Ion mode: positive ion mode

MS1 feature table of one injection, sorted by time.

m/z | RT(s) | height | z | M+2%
528.552 | 1036 | 1.6e1 | - | -
665.673 | 1037 | 3.4e1 | - | -
686.204 | 1037 | 3.3e1 | - | -
445.312 | 1037 | 2.8e1 | - | -
541.548 | 1037 | 2.8e1 | - | -
401.295 | 1037 | 4.8e1 | - | -
621.618 | 1037 | 4.5e1 | - | -
661.627 | 1037 | 4.4e1 | - | -
441.301 | 1037 | 4.3e1 | - | -
692.684 | 1037 | 3.8e1 | - | -
429.305 | 1037 | 3.1e1 | - | -
698.225 | 1037 | 2.7e1 | - | -
545.482 | 1037 | 2.6e1 | - | -
492.450 | 1037 | 2.5e1 | - | -
770.665 | 1037 | 2.3e1 | - | -
357.262 | 1038 | 5.2e1 | - | -
686.638 | 1038 | 4.9e1 | - | -
615.549 | 1038 | 4.7e1 | - | -
586.521 | 1038 | 3.8e1 | - | -
698.211 | 1038 | 2.9e1 | 1 | -
562.536 | 1038 | 5.4e1 | - | -
719.564 | 1038 | 3.8e1 | - | -
677.675 | 1038 | 3.3e1 | - | -
391.293 | 1038 | 2.5e1 | - | -
585.614 | 1038 | 1.5e1 | - | -
534.367 | 1038 | 9.1e0 | - | -
102.088 | 1039 | 2.8e1 | - | -
571.469 | 1039 | 2.6e1 | - | -
541.446 | 1039 | 2.6e1 | - | -
681.716 | 1039 | 1.9e1 | - | -
651.662 | 1039 | 3.9e1 | - | -
146.982 | 1039 | 3.6e1 | - | -
103.956 | 1039 | 2.4e1 | - | -
611.645 | 1039 | 2.2e1 | - | -
729.693 | 1039 | 1.4e1 | - | -
215.127 | 1039 | 1.1e1 | - | -
399.315 | 1040 | 5.1e1 | - | -
429.322 | 1040 | 3.7e1 | - | -
217.110 | 1040 | 3.4e1 | - | -
756.740 | 1040 | 1.9e1 | - | -
680.691 | 1040 | 4.8e1 | - | -
603.566 | 1040 | 3.6e1 | - | -
612.641 | 1040 | 2.9e1 | - | -
710.625 | 1040 | 2.3e1 | - | -
149.931 | 1040 | 1.0e1 | - | -
524.516 | 1041 | 5.2e1 | - | -
601.546 | 1041 | 4.3e1 | - | -
670.616 | 1041 | 3.9e1 | - | -
512.518 | 1041 | 3.3e1 | - | -
341.266 | 1041 | 2.4e1 | - | -
556.461 | 1041 | 2.3e1 | - | -
485.371 | 1041 | 1.5e1 | - | -
464.424 | 1041 | 1.4e1 | - | -
158.966 | 1041 | 1.4e1 | - | -
577.546 | 1041 | 5.1e1 | - | -
633.611 | 1041 | 4.4e1 | - | -
719.537 | 1041 | 3.3e1 | - | -
762.615 | 1041 | 1.6e1 | - | -
548.520 | 1042 | 5.3e1 | - | -
635.631 | 1042 | 4.7e1 | - | -
357.269 | 1042 | 4.5e1 | - | -
526.535 | 1042 | 4.5e1 | - | -
546.507 | 1042 | 3.4e1 | - | -
385.291 | 1042 | 3.2e1 | - | -
217.104 | 1042 | 3.0e1 | - | -
489.347 | 1042 | 3.0e1 | - | -
496.476 | 1042 | 3.0e1 | - | -
304.978 | 1042 | 1.7e1 | - | -
659.604 | 1042 | 4.0e1 | - | -
570.595 | 1042 | 3.2e1 | - | -
531.466 | 1042 | 2.6e1 | - | -
605.411 | 1042 | 1.2e1 | - | -
182.191 | 1043 | 5.1e1 | - | -
625.634 | 1043 | 4.5e1 | - | -
686.651 | 1043 | 4.3e1 | - | -
603.554 | 1043 | 5.5e1 | - | -
704.689 | 1043 | 4.5e1 | - | -
413.267 | 1043 | 4.3e1 | - | -
665.665 | 1043 | 3.9e1 | - | -
355.277 | 1043 | 2.7e1 | - | -
557.484 | 1043 | 2.6e1 | - | -
498.497 | 1043 | 2.5e1 | - | -
494.474 | 1043 | 2.5e1 | - | -
407.337 | 1043 | 2.2e1 | - | -
695.481 | 1043 | 1.8e1 | - | -
105.955 | 1043 | 1.5e1 | - | -
700.650 | 1044 | 3.8e1 | - | -
556.575 | 1044 | 3.6e1 | - | -
535.493 | 1044 | 3.3e1 | - | -
506.465 | 1044 | 3.1e1 | - | -
746.577 | 1044 | 1.5e1 | - | -
146.984 | 1044 | 3.6e1 | - | -
528.420 | 1044 | 2.6e1 | - | -
621.441 | 1044 | 2.1e1 | - | -
649.639 | 1045 | 5.0e1 | - | -
689.659 | 1045 | 3.6e1 | - | -
520.482 | 1045 | 3.5e1 | - | -
691.501 | 1045 | 3.3e1 | - | -
544.486 | 1045 | 3.0e1 | - | -
821.566 | 1045 | 2.0e1 | - | -
548.512 | 1045 | 4.9e1 | - | -
445.315 | 1045 | 3.3e1 | - | -
777.549 | 1045 | 3.2e1 | - | -
525.516 | 1045 | 3.0e1 | - | -
355.287 | 1045 | 2.4e1 | - | -
265.960 | 1045 | 2.2e1 | - | -
492.459 | 1045 | 1.9e1 | - | -
402.293 | 1045 | 1.5e1 | - | -
546.493 | 1046 | 3.8e1 | - | -
514.529 | 1046 | 2.2e1 | - | -
734.737 | 1046 | 2.0e1 | - | -
589.541 | 1046 | 4.5e1 | - | -
560.514 | 1046 | 3.8e1 | - | -
715.673 | 1046 | 2.5e1 | - | -
511.507 | 1046 | 2.4e1 | - | -
726.688 | 1046 | 2.1e1 | - | -
226.953 | 1046 | 1.9e1 | - | -
680.687 | 1047 | 5.5e1 | - | -
663.644 | 1047 | 3.9e1 | - | -
371.275 | 1047 | 2.3e1 | - | -
761.603 | 1047 | 1.7e1 | - | -
690.675 | 1047 | 5.3e1 | - | -
574.521 | 1047 | 5.2e1 | - | -
672.637 | 1047 | 4.8e1 | - | -
539.525 | 1047 | 3.4e1 | - | -
494.466 | 1047 | 2.6e1 | - | -
733.544 | 1047 | 2.1e1 | - | -
788.768 | 1047 | 1.1e1 | - | -
534.501 | 1048 | 4.2e1 | - | -
720.722 | 1048 | 3.1e1 | - | -
556.467 | 1048 | 2.2e1 | - | -
705.708 | 1048 | 2.0e1 | - | -
504.454 | 1048 | 1.6e1 | - | -
366.324 | 1048 | 1.6e1 | - | -
170.093 | 1048 | 1.5e1 | - | -
470.469 | 1048 | 1.3e1 | - | -
665.649 | 1048 | 3.5e1 | - | -
217.109 | 1048 | 2.9e1 | - | -
102.092 | 1048 | 2.4e1 | - | -
419.334 | 1048 | 1.5e1 | - | -
512.402 | 1048 | 1.3e1 | - | -
656.605 | 1049 | 4.8e1 | - | -
692.686 | 1049 | 4.3e1 | - | -
401.291 | 1049 | 3.9e1 | - | -
547.499 | 1049 | 3.3e1 | - | -
124.086 | 1049 | 1.7e1 | - | -
515.420 | 1049 | 1.6e1 | - | -
643.609 | 1049 | 3.0e1 | - | -
341.264 | 1049 | 2.3e1 | - | -
719.704 | 1049 | 1.7e1 | - | -
261.128 | 1049 | 1.6e1 | - | -
182.187 | 1050 | 4.8e1 | - | -
539.533 | 1050 | 4.5e1 | - | -
684.615 | 1050 | 3.9e1 | - | -
689.663 | 1050 | 3.2e1 | - | -
547.483 | 1050 | 3.1e1 | - | -
507.461 | 1050 | 2.6e1 | - | -
567.562 | 1050 | 5.3e1 | - | -
577.548 | 1050 | 4.9e1 | - | -
551.528 | 1050 | 4.7e1 | - | -
764.542 | 1050 | 4.3e1 | - | -
615.550 | 1050 | 4.3e1 | - | -
522.501 | 1050 | 4.3e1 | - | -
629.572 | 1050 | 3.4e1 | - | -
399.313 | 1050 | 3.2e1 | - | -
708.510 | 1050 | 2.9e1 | - | -
597.495 | 1050 | 2.7e1 | - | -
741.671 | 1050 | 2.3e1 | - | -
693.676 | 1050 | 2.1e1 | - | -
605.566 | 1051 | 5.3e1 | - | -
688.657 | 1051 | 4.4e1 | - | -
631.607 | 1051 | 3.9e1 | - | -
661.483 | 1051 | 3.3e1 | - | -
557.464 | 1051 | 2.7e1 | - | -
681.706 | 1051 | 2.0e1 | - | -
490.411 | 1051 | 1.6e1 | - | -
408.354 | 1051 | 1.5e1 | - | -
563.525 | 1051 | 4.8e1 | - | -
443.331 | 1051 | 3.8e1 | 1 | -
570.487 | 1051 | 3.3e1 | - | -
445.320 | 1051 | 3.1e1 | - | -
587.527 | 1051 | 3.0e1 | - | -
709.502 | 1051 | 2.7e1 | - | -
495.459 | 1051 | 2.2e1 | - | -
689.514 | 1051 | 1.4e1 | - | -
516.448 | 1051 | 1.4e1 | - | -
553.549 | 1052 | 4.9e1 | - | -
668.617 | 1052 | 4.1e1 | - | -
647.618 | 1052 | 4.1e1 | - | -
619.599 | 1052 | 4.0e1 | - | -
599.512 | 1052 | 3.9e1 | - | -
765.539 | 1052 | 1.9e1 | - | -
661.645 | 1052 | 3.5e1 | - | -
535.497 | 1052 | 3.4e1 | - | -
684.630 | 1052 | 3.4e1 | - | -
720.731 | 1052 | 2.9e1 | - | -
719.728 | 1052 | 1.8e1 | - | -
605.583 | 1053 | 4.5e1 | - | -
549.517 | 1053 | 3.9e1 | - | -
512.504 | 1053 | 3.7e1 | - | -
413.275 | 1053 | 3.3e1 | - | -
415.306 | 1053 | 2.5e1 | - | -
111.021 | 1053 | 1.0e1 | - | -
672.627 | 1053 | 5.4e1 | - | -
560.507 | 1053 | 4.5e1 | - | -
520.496 | 1053 | 3.7e1 | - | -
682.647 | 1053 | 3.6e1 | - | -
706.705 | 1053 | 3.4e1 | - | -
545.475 | 1053 | 3.1e1 | - | -
491.431 | 1053 | 1.7e1 | - | -
758.716 | 1053 | 1.2e1 | - | -
217.105 | 1054 | 3.5e1 | - | -
597.621 | 1054 | 2.4e1 | - | -
415.297 | 1054 | 2.4e1 | - | -
513.401 | 1054 | 1.5e1 | - | -
670.621 | 1054 | 4.4e1 | - | -
589.534 | 1054 | 4.1e1 | - | -
559.494 | 1054 | 3.6e1 | - | -
514.531 | 1054 | 1.8e1 | - | -
697.648 | 1054 | 1.5e1 | - | -
112.085 | 1054 | 1.4e1 | - | -
565.539 | 1055 | 5.3e1 | - | -
102.128 | 1055 | 5.0e1 | - | -
100.112 | 1055 | 4.4e1 | - | -
429.310 | 1055 | 3.3e1 | - | -
698.647 | 1055 | 3.1e1 | - | -
339.346 | 1055 | 2.0e1 | - | -
705.497 | 1055 | 1.6e1 | - | -
527.428 | 1055 | 1.5e1 | - | -
447.349 | 1055 | 1.2e1 | - | -
586.532 | 1055 | 3.1e1 | - | -
525.525 | 1055 | 2.9e1 | - | -
764.525 | 1055 | 2.8e1 | - | -
399.309 | 1055 | 2.7e1 | - | -
665.673 | 1056 | 2.9e1 | - | -
357.266 | 1056 | 5.3e1 | - | -
633.617 | 1056 | 3.7e1 | - | -
587.526 | 1056 | 3.5e1 | - | -
484.476 | 1056 | 1.9e1 | - | -
534.495 | 1057 | 4.3e1 | - | -
430.912 | 1057 | 4.4e1 | - | -
547.494 | 1057 | 3.4e1 | - | -
751.520 | 1057 | 3.3e1 | - | -
512.515 | 1057 | 2.9e1 | - | -
326.874 | 1057 | 1.3e1 | - | -
546.501 | 1058 | 4.7e1 | - | -
614.566 | 1058 | 3.6e1 | - | -
362.928 | 1058 | 3.5e1 | - | -
197.976 | 1058 | 1.8e1 | - | -
642.579 | 1058 | 4.6e1 | - | -
603.559 | 1058 | 4.3e1 | - | -
129.989 | 1058 | 3.5e1 | - | -
385.287 | 1058 | 3.2e1 | - | -
584.501 | 1058 | 2.7e1 | - | -
102.094 | 1058 | 2.2e1 | - | -
436.388 | 1058 | 1.0e1 | - | -
607.600 | 1059 | 5.2e1 | - | -
637.633 | 1059 | 5.0e1 | - | -
601.534 | 1059 | 4.7e1 | - | -
577.549 | 1059 | 4.4e1 | - | -
671.620 | 1059 | 2.8e1 | - | -
371.283 | 1059 | 2.1e1 | - | -
505.445 | 1060 | 2.6e1 | - | -
498.905 | 1060 | 2.4e1 | - | -
529.436 | 1060 | 2.4e1 | - | -
669.602 | 1060 | 2.3e1 | - | -
569.470 | 1060 | 1.4e1 | - | -
524.518 | 1060 | 5.2e1 | - | -
605.579 | 1060 | 4.8e1 | - | -
642.592 | 1060 | 4.1e1 | - | -
802.777 | 1060 | 1.2e1 | - | -
678.674 | 1061 | 5.4e1 | - | -
688.668 | 1061 | 5.3e1 | - | -
561.508 | 1061 | 4.5e1 | - | -
716.688 | 1061 | 3.8e1 | - | -
684.641 | 1061 | 3.4e1 | - | -
627.550 | 1061 | 3.4e1 | - | -
546.494 | 1061 | 5.1e1 | - | -
589.544 | 1061 | 5.0e1 | - | -
532.476 | 1061 | 3.7e1 | - | -
508.487 | 1061 | 3.0e1 | - | -
726.679 | 1061 | 2.6e1 | - | -
644.601 | 1062 | 5.1e1 | - | -
581.575 | 1062 | 4.6e1 | - | -
637.645 | 1062 | 4.1e1 | - | -
535.496 | 1062 | 4.0e1 | - | -
549.519 | 1062 | 3.9e1 | - | -
484.489 | 1062 | 2.5e1 | - | -
577.543 | 1062 | 5.5e1 | - | -
641.549 | 1062 | 2.8e1 | - | -
699.652 | 1062 | 2.5e1 | - | -
731.688 | 1062 | 2.1e1 | - | -
499.503 | 1062 | 1.3e1 | - | -
565.544 | 1063 | 5.3e1 | - | -
609.614 | 1063 | 5.0e1 | - | -
537.517 | 1063 | 4.7e1 | - | -
534.502 | 1063 | 4.5e1 | - | -
656.608 | 1063 | 4.4e1 | - | -
573.506 | 1063 | 4.1e1 | - | -
689.670 | 1063 | 3.3e1 | - | -
654.577 | 1063 | 2.9e1 | - | -
558.493 | 1063 | 2.7e1 | - | -
487.375 | 1063 | 2.3e1 | - | -
673.653 | 1063 | 2.1e1 | - | -
635.614 | 1063 | 5.3e1 | - | -
563.522 | 1063 | 4.7e1 | - | -
551.535 | 1063 | 4.4e1 | - | -
429.312 | 1063 | 3.0e1 | - | -
445.311 | 1063 | 2.8e1 | - | -
681.706 | 1063 | 2.3e1 | - | -
537.898 | 1063 | 1.5e1 | - | -
621.617 | 1064 | 5.3e1 | - | -
631.586 | 1064 | 4.9e1 | - | -
522.501 | 1064 | 4.5e1 | - | -
619.603 | 1064 | 4.2e1 | - | -
557.472 | 1064 | 2.8e1 | - | -
555.568 | 1064 | 2.6e1 | - | -
710.659 | 1064 | 2.3e1 | - | -
556.469 | 1064 | 2.3e1 | - | -
630.594 | 1064 | 5.2e1 | - | -
700.664 | 1064 | 3.6e1 | - | -
473.351 | 1064 | 2.6e1 | - | -
678.694 | 1065 | 5.3e1 | - | -
672.630 | 1065 | 4.5e1 | - | -
559.495 | 1065 | 4.2e1 | - | -
521.480 | 1065 | 3.6e1 | - | -
494.462 | 1065 | 2.5e1 | - | -
518.455 | 1065 | 2.2e1 | - | -
733.530 | 1065 | 1.8e1 | - | -
170.101 | 1065 | 1.3e1 | - | -
598.621 | 1065 | 5.1e1 | - | -
560.516 | 1065 | 4.4e1 | - | -
619.592 | 1065 | 4.2e1 | - | -
585.500 | 1065 | 3.6e1 | - | -
659.616 | 1065 | 3.4e1 | - | -
532.486 | 1065 | 3.4e1 | - | -
643.592 | 1065 | 3.2e1 | - | -
528.423 | 1065 | 2.9e1 | - | -
273.161 | 1065 | 1.9e1 | - | -
747.738 | 1065 | 1.6e1 | - | -
575.527 | 1066 | 4.9e1 | - | -
600.533 | 1066 | 4.8e1 | - | -
690.689 | 1066 | 4.7e1 | - | -
637.624 | 1066 | 4.5e1 | - | -
520.487 | 1066 | 4.1e1 | - | -
313.237 | 1066 | 3.1e1 | - | -
587.524 | 1066 | 5.4e1 | - | -
357.262 | 1066 | 4.5e1 | - | -
527.530 | 1066 | 1.9e1 | - | -
481.463 | 1066 | 1.6e1 | - | -
672.644 | 1067 | 4.2e1 | - | -
391.281 | 1067 | 2.1e1 | - | -
401.285 | 1068 | 4.1e1 | - | -
539.527 | 1068 | 3.6e1 | - | -
121.962 | 1069 | 4.7e1 | - | -
240.893 | 1070 | 2.8e1 | - | -
108.962 | 1070 | 2.2e1 | - | -
246.866 | 1070 | 3.6e1 | - | -
124.959 | 1070 | 2.5e1 | - | -
110.520 | 1071 | 2.5e1 | - | -
271.894 | 1071 | 3.6e1 | - | -
487.735 | 1071 | 1.4e1 | - | -
341.813 | 1073 | 4.7e1 | - | -
253.911 | 1073 | 4.4e1 | - | -
425.763 | 1073 | 4.2e1 | - | -
155.973 | 1073 | 1.9e1 | - | -
127.966 | 1073 | 1.7e1 | - | -
139.467 | 1073 | 1.2e1 | - | -
396.748 | 1073 | 3.2e1 | - | -
174.955 | 1074 | 5.4e1 | - | -
133.929 | 1074 | 4.7e1 | - | -
102.091 | 1074 | 2.0e1 | - | -
370.837 | 1074 | 3.7e1 | - | -
294.859 | 1074 | 2.9e1 | - | -
117.938 | 1075 | 4.0e1 | - | -
183.982 | 1075 | 3.5e1 | - | -
158.001 | 1075 | 2.2e1 | - | -
153.959 | 1075 | 2.1e1 | - | -
111.522 | 1075 | 2.0e1 | - | -
167.984 | 1075 | 9.1e0 | - | -
291.863 | 1076 | 1.5e1 | - | -
117.961 | 1076 | 1.4e1 | - | -
508.702 | 1076 | 1.3e1 | - | -
262.861 | 1076 | 3.5e1 | - | -
289.883 | 1076 | 1.0e1 | - | -
156.968 | 1077 | 4.1e1 | - | -
406.796 | 1077 | 2.0e1 | - | -
127.458 | 1077 | 1.5e1 | - | -
137.960 | 1077 | 1.0e1 | - | -
319.323 | 1077 | 8.1e0 | - | -
122.966 | 1077 | 1.2e1 | - | -
145.930 | 1078 | 3.9e1 | - | -
110.519 | 1078 | 3.5e1 | - | -
137.988 | 1078 | 2.2e1 | - | -
260.872 | 1078 | 3.8e1 | - | -
184.981 | 1078 | 3.3e1 | - | -
144.988 | 1078 | 3.0e1 | - | -
148.469 | 1079 | 1.6e1 | - | -
112.519 | 1079 | 1.2e1 | - | -
638.630 | 1079 | 8.1e0 | - | -
